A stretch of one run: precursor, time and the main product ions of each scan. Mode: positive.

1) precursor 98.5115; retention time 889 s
strong (>30%): 87.003 96.009
medium (5-30%): 86.007 90.946 95.013 97.010
weak (<5%): 77.999 79.018 87.037 88.004 88.021 90.013

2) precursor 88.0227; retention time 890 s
strong (>30%): 86.007
medium (5-30%): 74.933 77.000 77.068 77.998 78.998 85.007

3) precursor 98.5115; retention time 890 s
strong (>30%): 87.004 96.009
medium (5-30%): 77.998 95.009
weak (<5%): 86.005 88.004 97.009

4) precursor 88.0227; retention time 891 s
strong (>30%): 86.005
medium (5-30%): 76.991 82.995

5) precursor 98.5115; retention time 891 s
strong (>30%): 87.003 96.009
medium (5-30%): 86.006 95.009
weak (<5%): 77.997 87.029 90.947 97.010

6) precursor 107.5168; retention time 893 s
strong (>30%): 86.004 87.004 93.019 95.010
medium (5-30%): 77.083 86.123 89.940 89.964 96.011 97.004 97.985 98.017 98.133 105.015 106.014

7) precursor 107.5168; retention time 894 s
strong (>30%): 93.019 95.013 97.003 97.948
medium (5-30%): 86.003 87.005 90.947 94.967

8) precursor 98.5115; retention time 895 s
strong (>30%): 87.003 96.009
medium (5-30%): 77.997 86.006 95.012
weak (<5%): 90.946 97.008

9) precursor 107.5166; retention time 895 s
strong (>30%): 86.006 93.019 95.012 96.008
medium (5-30%): 77.999 90.944 95.120 97.951 99.005 100.983

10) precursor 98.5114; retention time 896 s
strong (>30%): 87.004 96.008
medium (5-30%): 77.997 86.006 90.947 95.011
weak (<5%): 82.996 97.008

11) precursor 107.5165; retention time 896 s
strong (>30%): 77.998 84.015 86.006 87.002 95.014 96.989 97.950
medium (5-30%): 77.004 93.018 96.026 97.006 102.928 104.009

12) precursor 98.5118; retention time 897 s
strong (>30%): 87.004 96.009
medium (5-30%): 77.998 86.006 90.947
weak (<5%): 95.012 97.009

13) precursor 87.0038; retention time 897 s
strong (>30%): 87.004
medium (5-30%): 77.998 84.959
weak (<5%): 76.932 81.938

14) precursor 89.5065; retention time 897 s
strong (>30%): 87.004
medium (5-30%): 77.998 86.006 88.003
weak (<5%): 74.937

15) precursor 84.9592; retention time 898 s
strong (>30%): 84.959
medium (5-30%): 77.999 81.937 83.037

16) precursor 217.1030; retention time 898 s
strong (>30%): 217.104
medium (5-30%): 79.021 85.018 113.964 127.966 128.949 130.990 132.007 134.953 141.939 142.980 148.993 152.968 155.977 159.967 161.125 169.943 176.944 177.002 178.949 192.009 196.951 200.861 205.935 213.977 215.085
weak (<5%): 147.998 193.064

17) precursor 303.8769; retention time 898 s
strong (>30%): 235.868 251.886 253.879 281.872 282.882
medium (5-30%): 105.031 111.869 112.872 146.019 155.872 177.864 179.878 184.885 201.882 205.853 208.882 218.891 248.917 254.867 257.917 262.861 264.873 271.895 274.898 276.853 276.891 282.924 287.861

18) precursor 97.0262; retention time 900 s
strong (>30%): 87.004
medium (5-30%): 77.998 86.006 90.947 95.012
weak (<5%): 82.995

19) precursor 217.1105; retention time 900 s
strong (>30%): 85.946 111.986 149.945 151.936 152.966 178.039 194.983 215.084
medium (5-30%): 83.956 87.912 90.901 118.945 129.904 131.004 133.927 134.953 143.960 162.992 175.959 176.969 180.930 192.915 192.996 194.954 202.954 205.009 205.929 207.027

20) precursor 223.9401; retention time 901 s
strong (>30%): 113.963 141.959 159.969
medium (5-30%): 79.014 84.956 95.971 97.970 99.966 102.959 107.086 131.970 133.930 133.948 133.969 139.961 142.962 161.969 162.969 166.951 171.945 177.979 179.959 182.942 182.986 184.962 189.971 201.967 215.942

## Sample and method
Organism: Mus musculus
Instrument: maXis
Sample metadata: health: autism spectrum disorder model
Project: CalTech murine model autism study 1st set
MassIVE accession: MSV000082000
